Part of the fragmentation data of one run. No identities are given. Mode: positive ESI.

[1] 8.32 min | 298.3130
298.309 : 100 | 257.246 : 60 | 251.208 : 19 | 296.164 : 18 | 258.246 : 16
191.197 : 16 | 271.075 : 12 | 229.210 : 11 | 85.893 : 9

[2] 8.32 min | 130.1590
130.160 : 100

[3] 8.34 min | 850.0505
808.003 : 100 | 850.059 : 41 | 675.983 : 19 | 469.299 : 17 | 808.988 : 16
405.298 : 13 | 846.566 : 11 | 543.957 : 10 | 198.089 : 10 | 635.951 : 10
123.079 : 10 | 334.233 : 10 | 655.981 : 10 | 270.164 : 9 | 193.155 : 8
222.163 : 8 | 481.315 : 8 | 277.225 : 8

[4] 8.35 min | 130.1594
130.159 : 100 | 113.060 : 13

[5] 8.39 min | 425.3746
425.373 : 100 | 109.101 : 33 | 423.351 : 29 | 189.165 : 28 | 149.126 : 27
161.132 : 22 | 133.098 : 21 | 95.085 : 21 | 205.197 : 18 | 287.236 : 17
151.143 : 15 | 91.054 : 15 | 163.148 : 15 | 295.292 : 15 | 219.161 : 14
231.217 : 14 | 113.056 : 14 | 201.156 : 14

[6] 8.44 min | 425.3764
425.382 : 100 | 423.356 : 63 | 149.132 : 26 | 187.147 : 26 | 339.262 : 25
177.168 : 22 | 229.195 : 22 | 203.182 : 21 | 175.152 : 21 | 269.222 : 20
105.074 : 18 | 277.256 : 18 | 201.163 : 18 | 220.178 : 17 | 93.066 : 17
289.264 : 16 | 327.272 : 16 | 135.048 : 16

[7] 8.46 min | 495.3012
495.301 : 100 | 149.060 : 6 | 269.250 : 5 | 355.260 : 4 | 225.129 : 4
493.358 : 4 | 98.989 : 4 | 493.403 : 3 | 121.068 : 3 | 233.172 : 3
305.165 : 3 | 179.183 : 3 | 365.262 : 3 | 479.340 : 3 | 280.260 : 3
211.200 : 2 | 98.923 : 2 | 492.413 : 2

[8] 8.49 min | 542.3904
173.153 : 100 | 115.111 : 58 | 117.091 : 40 | 233.176 : 31 | 231.193 : 21
175.135 : 20 | 174.159 : 18 | 81.032 : 15 | 371.237 : 12 | 291.216 : 12
289.239 : 11 | 487.321 : 8 | 101.094 : 7 | 347.290 : 7 | 185.136 : 7
313.199 : 7 | 249.206 : 6 | 214.154 : 6

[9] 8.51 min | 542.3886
173.152 : 100 | 115.111 : 55 | 117.092 : 32 | 233.175 : 30 | 231.195 : 25
174.157 : 18 | 175.128 : 18 | 243.176 : 16 | 214.155 : 13 | 313.199 : 10
429.290 : 10 | 101.100 : 10 | 539.404 : 10 | 81.031 : 9 | 289.237 : 8
249.181 : 8 | 427.294 : 7 | 311.225 : 7

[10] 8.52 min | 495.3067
495.301 : 100 | 269.250 : 32 | 493.380 : 15 | 183.140 : 12 | 96.092 : 12
123.120 : 11 | 209.070 : 11 | 213.109 : 10 | 264.253 : 10 | 165.091 : 10
139.075 : 10 | 208.139 : 10 | 194.124 : 10 | 323.154 : 10 | 149.059 : 10
258.205 : 10 | 109.101 : 9 | 236.138 : 9

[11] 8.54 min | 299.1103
299.108 : 100 | 115.074 : 22 | 297.250 : 19 | 137.130 : 18 | 180.139 : 11
184.885 : 9 | 297.285 : 8

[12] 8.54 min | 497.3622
495.308 : 100 | 497.364 : 51 | 269.251 : 15 | 123.118 : 14 | 293.149 : 14
479.382 : 12 | 252.143 : 11 | 205.199 : 10 | 121.107 : 10 | 329.116 : 10
268.139 : 10 | 169.130 : 9 | 196.104 : 9 | 494.592 : 9 | 197.106 : 9
481.364 : 9 | 113.062 : 9 | 210.115 : 9

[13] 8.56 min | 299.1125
299.108 : 100 | 297.278 : 28 | 121.100 : 21 | 150.134 : 20 | 233.221 : 17
96.091 : 15 | 239.124 : 14 | 256.269 : 14 | 234.227 : 12 | 279.230 : 11
297.246 : 11 | 221.119 : 11 | 297.160 : 9 | 135.110 : 9 | 257.248 : 6
179.037 : 5 | 223.088 : 5 | 177.088 : 5

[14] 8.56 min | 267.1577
249.153 : 100 | 163.095 : 89 | 125.060 : 77 | 159.126 : 64 | 231.034 : 57
155.040 : 56 | 209.195 : 52

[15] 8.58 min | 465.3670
465.363 : 100 | 463.349 : 25 | 447.398 : 25 | 121.067 : 9 | 252.240 : 9
257.180 : 9 | 127.072 : 9 | 134.092 : 9 | 223.060 : 9 | 163.116 : 8
293.211 : 8 | 185.116 : 8 | 177.094 : 8 | 179.107 : 8 | 278.289 : 8
389.381 : 7 | 139.076 : 7 | 209.018 : 7

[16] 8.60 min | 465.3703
447.395 : 100 | 97.102 : 44 | 449.397 : 40 | 294.198 : 35 | 299.054 : 35
184.210 : 32 | 93.068 : 31 | 222.189 : 31 | 448.395 : 31 | 194.963 : 30
265.217 : 28 | 409.292 : 28 | 175.135 : 28 | 191.068 : 28 | 282.248 : 28
283.256 : 28 | 463.378 : 28 | 110.099 : 27

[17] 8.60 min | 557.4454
557.441 : 100 | 175.134 : 32 | 173.157 : 18 | 233.177 : 18 | 117.092 : 17
101.101 : 10 | 555.425 : 10 | 520.456 : 10 | 273.155 : 9 | 115.079 : 9
199.142 : 8 | 555.396 : 8 | 77.064 : 8 | 281.173 : 7 | 291.226 : 7
540.496 : 7 | 291.195 : 7 | 217.121 : 6

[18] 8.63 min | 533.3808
533.383 : 100 | 280.264 : 22 | 531.371 : 18 | 261.153 : 9 | 320.265 : 9
165.167 : 9 | 275.127 : 9 | 255.263 : 8 | 213.114 : 7 | 254.244 : 6
127.076 : 6 | 282.208 : 6 | 253.270 : 6 | 427.157 : 6 | 285.128 : 6
266.251 : 6 | 210.152 : 6 | 241.213 : 6

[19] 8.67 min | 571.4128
173.154 : 100 | 115.112 : 79 | 117.092 : 47 | 233.175 : 32 | 231.196 : 30
175.134 : 21 | 81.032 : 19 | 214.157 : 16 | 243.178 : 15 | 429.282 : 12
174.155 : 9 | 291.220 : 9 | 311.221 : 8 | 371.242 : 8 | 552.495 : 7
185.132 : 7 | 289.241 : 7 | 487.330 : 6

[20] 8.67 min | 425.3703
425.364 : 100 | 189.166 : 20 | 94.073 : 20 | 145.104 : 20 | 270.246 : 20
117.093 : 20 | 186.135 : 19 | 244.225 : 18 | 151.111 : 18 | 385.229 : 18
409.327 : 18 | 215.181 : 16 | 87.046 : 15 | 233.197 : 15 | 188.128 : 15
151.149 : 15 | 241.192 : 14 | 243.211 : 14

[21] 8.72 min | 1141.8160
1141.818 : 100 | 115.076 : 4 | 481.371 : 4 | 374.129 : 3 | 1138.838 : 3
376.311 : 3 | 299.146 : 3 | 1139.805 : 3 | 370.230 : 3 | 621.439 : 3
294.147 : 3 | 589.298 : 3 | 456.302 : 2 | 1139.435 : 2 | 380.212 : 2
577.407 : 2 | 709.398 : 2 | 409.350 : 2

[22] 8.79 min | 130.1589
130.160 : 100 | 114.055 : 16

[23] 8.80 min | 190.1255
190.124 : 100 | 167.053 : 8

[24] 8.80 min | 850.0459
808.004 : 100 | 850.053 : 53 | 809.003 : 21 | 695.989 : 6 | 675.984 : 5
563.967 : 5 | 299.934 : 4 | 847.589 : 4 | 810.003 : 4

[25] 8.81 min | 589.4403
117.092 : 100 | 175.132 : 86 | 173.154 : 72 | 233.174 : 66 | 115.112 : 60
174.156 : 16 | 176.137 : 14 | 291.218 : 14 | 115.077 : 12 | 349.255 : 12
231.194 : 11 | 101.097 : 10 | 234.177 : 9 | 118.096 : 7 | 292.220 : 7
157.121 : 6 | 232.192 : 5 | 119.097 : 5

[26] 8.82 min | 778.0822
693.990 : 100 | 736.041 : 46 | 778.082 : 35 | 694.996 : 21 | 561.967 : 16
233.181 : 15 | 225.921 : 10 | 297.928 : 7 | 246.917 : 7 | 240.174 : 7
359.198 : 6 | 311.284 : 6 | 99.046 : 6 | 357.942 : 5 | 319.213 : 5
429.975 : 5 | 735.280 : 5 | 561.367 : 5

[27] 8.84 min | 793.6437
145.122 : 100 | 175.133 : 16 | 289.239 : 15 | 217.179 : 10 | 233.174 : 9
290.233 : 9 | 115.077 : 8 | 146.125 : 8 | 291.215 : 7 | 434.346 : 7
129.057 : 7 | 791.594 : 6 | 113.094 : 6 | 227.127 : 6 | 506.408 : 5
201.095 : 5 | 173.109 : 5 | 205.127 : 5

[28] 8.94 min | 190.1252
190.129 : 100 | 107.062 : 17 | 165.939 : 6

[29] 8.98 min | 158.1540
158.156 : 100 | 141.088 : 11

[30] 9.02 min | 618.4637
117.091 : 100 | 173.153 : 88 | 175.132 : 71 | 115.112 : 63 | 233.175 : 46
291.215 : 21 | 101.096 : 13 | 174.157 : 11 | 231.195 : 10 | 115.076 : 10
349.260 : 8 | 118.095 : 8 | 234.178 : 8 | 176.135 : 7 | 116.117 : 6
407.303 : 5 | 523.379 : 4 | 465.341 : 4

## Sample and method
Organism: Homo sapiens
Acquired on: maXis
Preparation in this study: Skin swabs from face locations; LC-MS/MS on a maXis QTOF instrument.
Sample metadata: time: day 1, 4 hours after first use; material: facial skin swab; treatment: Colgate facial cleanser
Project: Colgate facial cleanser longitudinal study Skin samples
